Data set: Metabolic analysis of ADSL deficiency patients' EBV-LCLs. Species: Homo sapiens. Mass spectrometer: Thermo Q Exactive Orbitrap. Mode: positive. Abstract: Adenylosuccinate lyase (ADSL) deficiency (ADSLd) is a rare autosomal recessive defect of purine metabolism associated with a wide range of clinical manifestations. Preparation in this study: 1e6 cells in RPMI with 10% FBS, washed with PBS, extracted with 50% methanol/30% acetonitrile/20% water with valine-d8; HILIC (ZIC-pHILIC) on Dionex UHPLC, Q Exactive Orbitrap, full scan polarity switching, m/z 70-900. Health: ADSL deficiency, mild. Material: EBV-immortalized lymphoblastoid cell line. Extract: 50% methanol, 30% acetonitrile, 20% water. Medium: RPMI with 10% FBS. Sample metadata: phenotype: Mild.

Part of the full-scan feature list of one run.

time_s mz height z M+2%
282 118.094 6.9e5 - -
282 118.065 3.6e5 - -
282 118.109 2.5e5 - -
282 514.312 1.3e5 - -
282 343.189 1.3e5 - -
282 177.055 1.2e5 - -
282 218.102 1.1e5 - -
282 132.143 1.1e5 - -
283 291.070 6.0e5 - -
283 137.046 5.5e5 - -
283 132.107 3.4e5 - -
283 370.233 3.2e5 - -
283 98.984 2.6e5 - -
283 226.068 1.9e5 - -
283 295.166 1.8e5 - -
283 610.184 1.3e5 - -
283 342.202 1.3e5 - -
284 132.098 2.2e5 - -
284 458.102 1.9e5 - -
284 191.093 1.7e5 - -
284 282.030 1.5e5 - -
284 132.061 8.5e4 - -
286 139.050 6.8e5 - -
286 269.088 2.9e5 - -
286 272.150 1.9e5 - -
286 307.044 1.4e5 - -
286 132.109 1.0e5 - -
287 118.103 1.4e5 - -
287 181.097 1.1e5 - -
287 332.096 1.1e5 - -
287 298.097 9.3e4 - -
287 133.086 8.1e4 - -
288 98.984 2.8e5 - -
288 288.225 1.2e5 - -
288 212.063 9.8e4 - -
288 476.306 9.5e4 - -
288 120.066 9.1e4 - -
288 191.164 8.8e4 - -
289 164.092 5.0e5 - -
289 139.018 3.5e5 - -
289 205.082 1.8e5 - -
289 212.103 1.4e5 - -
289 180.102 1.3e5 - -
289 220.118 8.6e4 - -
291 212.087 1.6e5 - -
291 101.068 8.4e4 - -
292 212.085 1.7e5 - -
292 197.117 9.5e4 - -
292 194.022 8.8e4 - -
292 102.068 8.8e4 - -
293 168.066 1.3e5 - -
293 229.141 1.2e5 - -
293 111.044 1.1e5 - -
293 184.097 1.1e5 - -
293 275.258 1.0e5 - -
293 169.134 9.5e4 - -
293 214.117 9.3e4 - -
293 221.138 9.3e4 - -
295 248.149 6.0e5 1 -
295 104.053 4.8e5 - -
295 273.167 3.1e5 - -
295 212.105 1.7e5 - -
295 158.096 1.0e5 - -
295 224.186 8.7e4 - -
296 234.015 1.3e5 - -
298 148.043 1.9e5 - -
298 156.138 1.4e5 - -
298 113.071 1.2e5 - -
298 133.072 9.5e4 - -
300 117.139 7.1e5 - -
300 213.123 5.3e5 1 -
300 72.081 1.9e5 - -
300 174.112 1.8e5 - -
300 250.988 1.3e5 - -
300 280.165 1.3e5 - -
300 161.092 9.6e4 - -
300 102.068 8.8e4 - -
300 183.113 8.3e4 - -
300 115.075 8.2e4 - -
301 126.055 4.7e5 - -
301 102.055 1.7e5 - -
301 237.170 1.2e5 - -
301 200.201 8.3e4 - -
301 142.117 8.3e4 - -
302 332.005 1.6e5 - -
302 164.067 1.1e5 - -
302 237.911 1.0e5 - -
302 199.180 8.7e4 - -
302 101.074 8.4e4 - -
303 213.087 4.2e5 - -
303 222.170 1.4e5 - -
303 215.023 8.2e4 - -
305 122.081 3.7e5 - -
305 98.984 2.9e5 - -
305 180.045 1.6e5 - -
305 117.091 8.4e4 - -
306 245.111 1.2e5 - -
306 102.068 9.3e4 - -
306 174.076 9.2e4 - -
307 212.087 1.5e5 - -
307 212.033 8.4e4 - -
308 194.048 1.6e5 - -
308 227.139 1.0e5 - -
308 358.050 9.7e4 - -
308 167.095 8.0e4 - -
310 276.196 1.7e5 - -
311 204.087 2.4e5 - -
311 240.096 1.5e5 - -
311 151.033 1.5e5 - -
311 192.087 1.0e5 - -
311 183.077 8.0e4 - -
312 176.092 2.3e5 - -
312 244.079 1.9e5 - -
312 147.076 1.1e5 - -
312 337.177 9.5e4 - -
312 439.382 9.0e4 - -
312 222.097 8.8e4 - -
312 172.110 8.5e4 - -
314 194.102 3.7e5 - -
314 138.055 2.6e5 - -
314 158.081 2.2e5 - -
314 183.102 1.0e5 - -
314 184.133 8.3e4 - -
315 188.071 7.4e5 1 -
315 167.082 1.7e5 - -
315 225.123 1.1e5 - -
316 182.048 9.7e4 - -
316 172.133 9.5e4 - -
317 199.105 1.7e5 - -
317 252.928 8.1e4 - -
319 218.114 1.2e5 - -
319 178.086 9.3e4 - -
319 112.076 8.9e4 - -
319 126.091 8.4e4 - -
320 170.118 6.2e5 1 -
320 229.155 1.9e5 - -
320 101.074 7.8e4 - -
321 167.082 2.1e5 - -
322 159.092 1.6e5 - -
324 98.984 2.5e5 - -
324 256.059 1.4e5 - -
324 261.144 1.1e5 - -
324 144.066 8.5e4 - -
325 234.918 3.2e5 - -
325 320.243 8.4e4 - -
326 162.113 1.9e5 - -
326 406.203 1.5e5 - -
326 186.222 1.0e5 - -
326 106.086 9.9e4 - -
326 89.079 7.9e4 - -
326 100.039 7.9e4 - -
327 97.991 1.1e5 - -
329 308.145 1.1e5 - -
329 140.070 9.7e4 - -
330 144.928 2.0e5 - -
330 266.075 8.7e4 - -
330 286.201 8.6e4 - -
331 205.118 4.5e5 - -
331 215.125 3.0e5 - -
331 239.089 1.1e5 - -
331 171.120 8.2e4 - -
333 244.093 1.4e5 - -
333 102.068 1.0e5 - -
333 175.071 9.7e4 - -
333 74.060 9.5e4 - -
333 159.077 9.4e4 - -
333 262.144 8.0e4 - -
334 157.170 5.3e5 - -
334 110.060 1.3e5 - -
334 190.957 1.0e5 - -
334 117.066 1.0e5 - -
334 273.134 8.6e4 - -
334 546.488 8.3e4 - -
335 98.984 2.7e5 - -
335 142.086 1.6e5 - -
335 309.204 1.1e5 - -
335 268.154 8.6e4 - -
335 105.954 8.2e4 - -
336 127.050 6.1e5 - -
336 483.408 9.4e4 - -
336 187.999 8.3e4 - -
336 101.067 8.0e4 - -
336 362.023 8.0e4 - -
338 88.112 1.3e5 - -
338 430.071 9.6e4 - -
338 217.069 8.1e4 - -
339 130.050 1.1e5 - -
339 395.356 8.0e4 - -
340 168.946 3.1e5 - -
340 274.910 1.7e5 - -
340 185.092 1.7e5 - -
340 296.918 9.6e4 - -
341 158.118 1.6e5 - -
341 284.134 1.3e5 - -
341 113.035 8.3e4 - -
343 270.181 1.8e5 - -
343 212.087 1.2e5 - -
343 198.185 1.2e5 - -
343 103.087 1.1e5 - -
343 296.052 1.1e5 - -
344 360.047 1.1e5 - -
345 254.139 1.1e5 - -
345 232.118 1.0e5 - -
346 98.984 2.8e5 - -
346 344.035 1.8e5 - -
346 139.050 1.7e5 - -
346 174.992 9.5e4 - -
346 98.071 9.5e4 - -
346 198.076 8.4e4 - -
346 140.082 8.2e4 - -
348 173.092 5.6e5 - -
348 110.071 9.4e4 - -
350 111.067 3.3e5 - -
350 229.141 1.7e5 - -
350 570.457 8.3e4 - -
351 125.130 7.4e5 - -
351 333.189 8.3e4 - -
353 224.113 3.4e5 - -
353 134.081 1.7e5 - -
353 149.071 8.4e4 - -
354 125.090 7.1e5 - -
354 203.139 6.4e5 1 -
354 174.039 3.0e5 - -
354 191.111 2.8e5 - -
354 315.158 2.4e5 - -
354 134.118 2.1e5 - -
354 103.955 2.0e5 - -
354 186.076 1.8e5 - -
354 215.101 1.7e5 - -
354 166.072 1.6e5 - -
354 126.128 1.5e5 - -
354 152.057 1.5e5 - -
354 170.081 1.4e5 - -
354 188.054 1.4e5 - -
354 200.128 1.4e5 - -
354 132.066 1.4e5 - -
354 229.118 1.1e5 - -
354 211.144 1.1e5 - -
354 401.247 1.0e5 - -
354 151.087 1.0e5 - -
354 212.078 9.9e4 - -
354 140.071 9.6e4 - -
354 540.447 9.5e4 - -
354 171.120 9.1e4 - -
354 182.118 8.8e4 - -
354 171.104 8.7e4 - -
354 243.134 8.3e4 - -
354 230.175 8.2e4 - -
354 162.984 8.0e4 - -
355 72.081 5.6e5 - -
355 245.150 1.3e5 - -
355 178.107 9.9e4 - -
355 412.350 9.7e4 - -
355 202.043 8.0e4 - -
358 251.175 1.2e5 - -
358 401.194 9.2e4 - -
359 118.091 9.8e4 - -
359 365.207 9.4e4 - -
359 181.122 7.9e4 - -
360 214.099 2.9e5 - -
360 126.129 2.8e5 - -
360 159.113 2.8e5 - -
360 126.176 1.8e5 - -
360 356.218 1.4e5 - -
360 166.107 1.3e5 - -
360 381.188 1.1e5 - -
360 228.084 1.0e5 - -
360 220.182 1.0e5 - -
360 262.124 9.7e4 - -
360 761.587 8.7e4 - -
360 316.057 8.4e4 - -
362 72.081 7.5e5 - -
362 400.244 4.5e5 - -
362 210.093 4.4e5 - -
362 168.166 3.4e5 - -
362 126.097 2.8e5 - -
362 212.106 2.3e5 - -
362 126.144 2.1e5 - -
362 317.211 2.0e5 - -
362 276.065 1.6e5 - -
362 257.074 1.3e5 - -
362 223.169 1.2e5 - -
362 126.117 1.1e5 - -
362 280.154 9.8e4 - -
362 183.113 9.3e4 - -
362 120.091 8.8e4 - -
362 174.992 8.0e4 - -
362 166.157 8.0e4 - -
363 126.131 7.6e5 - -
363 126.140 7.2e5 - -
363 127.134 4.7e5 - -
363 126.143 3.8e5 - -
363 452.137 3.6e5 - -
363 365.271 2.4e5 - -
363 337.224 2.1e5 - -
363 190.050 1.4e5 - -
363 438.305 1.3e5 - -
363 456.131 1.2e5 - -
363 247.129 1.2e5 - -
363 118.083 1.2e5 - -
363 199.108 1.1e5 - -
363 537.165 1.1e5 - -
363 199.127 1.1e5 - -
363 114.055 1.1e5 - -
363 119.083 8.8e4 - -
363 455.137 8.3e4 - -
363 173.081 8.2e4 - -
364 126.098 2.4e5 - -
364 126.146 1.3e5 - -
364 246.134 9.7e4 - -
364 357.203 9.4e4 - -
364 261.160 8.6e4 - -
364 406.222 8.0e4 - -
365 130.086 7.2e5 - -
365 212.084 2.8e5 - -
365 140.068 1.5e5 - -
365 210.113 1.1e5 - -
365 314.179 9.5e4 - -
365 220.118 8.9e4 - -
367 103.125 4.9e5 - -
367 170.100 4.5e5 - -
367 206.102 3.9e5 - -
367 508.347 3.2e5 - -
367 224.128 2.8e5 - -
367 228.123 2.7e5 - -
367 98.984 2.6e5 - -
367 79.125 2.5e5 - -
367 212.128 2.0e5 - -
367 198.113 1.8e5 - -
367 216.123 1.6e5 - -
367 240.170 1.5e5 - -
367 215.094 1.5e5 - -
367 288.253 1.4e5 - -
367 212.064 1.4e5 - -
367 168.069 1.3e5 - -
367 128.107 1.3e5 - -
367 107.070 1.2e5 - -
367 215.023 1.1e5 - -
367 142.123 1.0e5 - -
367 214.117 9.5e4 - -
367 112.076 9.2e4 - -
367 211.108 8.9e4 - -
367 150.128 8.8e4 - -
367 314.160 8.8e4 - -
367 188.128 8.7e4 - -
367 252.159 8.4e4 - -
368 454.134 4.1e5 - -
368 220.106 2.2e5 - -
368 188.092 1.7e5 - -
368 306.181 1.5e5 - -
368 244.118 1.4e5 - -
368 154.134 1.3e5 - -
368 366.284 9.7e4 - -
368 312.180 8.8e4 - -
368 394.189 8.7e4 - -
369 212.106 2.3e5 - -
370 126.122 3.2e5 - -
370 126.153 1.7e5 - -
370 509.350 1.1e5 - -
370 197.117 8.0e4 - -
372 780.633 1.7e5 - -
372 228.059 1.5e5 - -
372 168.123 1.2e5 - -
372 131.082 1.0e5 - -
372 296.150 8.1e4 - -
373 406.203 8.7e4 - -
373 181.008 8.6e4 - -
373 257.186 8.5e4 - -
373 236.113 8.2e4 - -
373 520.332 8.2e4 - -
374 193.095 2.8e5 - -
374 171.096 2.3e5 - -
374 288.253 1.1e5 - -
374 191.082 9.8e4 - -
375 273.167 3.2e5 - -
375 205.118 1.1e5 - -
375 142.117 9.1e4 - -
377 610.183 1.6e5 - -
377 138.055 1.3e5 - -
377 760.583 1.2e5 - -
377 154.086 1.2e5 - -
378 256.166 2.5e5 - -
378 139.050 1.1e5 - -
379 98.984 3.0e5 - -
379 250.988 1.1e5 - -
380 116.085 3.5e5 - -
380 102.128 3.4e5 - -
380 215.125 2.7e5 - -
380 88.112 1.5e5 - -
380 125.084 1.5e5 - -
380 109.076 1.5e5 - -
380 191.093 1.4e5 - -
380 366.051 1.4e5 - -
380 185.165 1.3e5 - -
380 89.079 1.2e5 - -
380 119.078 9.8e4 - -
382 292.036 2.1e5 - -
382 147.077 1.5e5 - -
382 235.154 1.5e5 - -
382 256.175 1.2e5 - -
